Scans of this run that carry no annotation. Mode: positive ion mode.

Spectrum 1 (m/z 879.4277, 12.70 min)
#ProductMz	Relative
270.984	17
288.994	3
321.178	22
329.025	14
501.275	3
577.198	11
603.217	100
604.221	5
629.226	2
879.423	37

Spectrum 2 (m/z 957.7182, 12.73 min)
#ProductMz	Relative
186.079	3
190.027	3
249.296	3
281.262	3
421.182	4
569.404	3
657.450	25
682.006	3
859.466	3
957.713	100

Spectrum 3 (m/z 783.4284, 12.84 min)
#ProductMz	Relative
270.984	10
273.178	9
288.995	2
329.026	4
481.346	2
482.349	2
555.217	100
556.220	13
783.424	46

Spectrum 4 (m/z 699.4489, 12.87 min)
#ProductMz	Relative
699.447	100

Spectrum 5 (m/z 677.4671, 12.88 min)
#ProductMz	Relative
58.974	5
76.107	6
148.863	6
182.844	6
385.288	10
397.152	11
435.281	64
467.231	45
537.308	100

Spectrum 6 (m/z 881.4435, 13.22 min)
#ProductMz	Relative
270.984	35
288.995	5
321.178	16
323.194	20
329.026	22
603.217	100
604.220	30
605.232	76
606.235	22
881.439	52

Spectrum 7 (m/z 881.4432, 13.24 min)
#ProductMz	Relative
270.984	34
321.178	16
323.194	15
329.026	19
579.217	11
603.216	100
604.219	31
605.232	73
606.235	24
881.439	71

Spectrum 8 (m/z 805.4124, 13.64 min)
#ProductMz	Relative
101.070	4
270.984	23
273.178	9
295.162	13
329.025	12
555.217	100
556.222	8
577.201	88
578.207	5
805.408	73

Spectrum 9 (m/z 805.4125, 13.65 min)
#ProductMz	Relative
270.984	21
273.179	10
288.994	4
295.162	12
329.025	9
555.217	100
556.223	8
577.202	89
578.199	5
805.408	92

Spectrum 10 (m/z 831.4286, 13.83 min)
#ProductMz	Relative
270.985	23
273.179	11
321.178	13
329.026	11
555.218	100
556.220	28
557.214	4
603.217	64
604.220	22
831.425	73

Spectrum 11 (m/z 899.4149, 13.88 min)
#ProductMz	Relative
137.936	4
232.946	5
270.984	10
273.177	5
321.177	7
329.025	6
345.019	7
555.218	61
603.218	40
831.424	100

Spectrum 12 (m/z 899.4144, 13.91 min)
#ProductMz	Relative
148.924	4
232.945	4
270.985	10
273.179	4
321.177	5
345.020	6
458.681	2
555.218	63
603.218	44
831.424	100

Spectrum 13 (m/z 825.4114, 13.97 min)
#ProductMz	Relative
264.967	26
282.977	100
285.240	53
300.988	88
305.995	21
315.161	52
333.240	47
549.201	89
567.210	50
597.199	99

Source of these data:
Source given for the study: environmental samples
Acquired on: LTQ Orbitrap Elite
Material: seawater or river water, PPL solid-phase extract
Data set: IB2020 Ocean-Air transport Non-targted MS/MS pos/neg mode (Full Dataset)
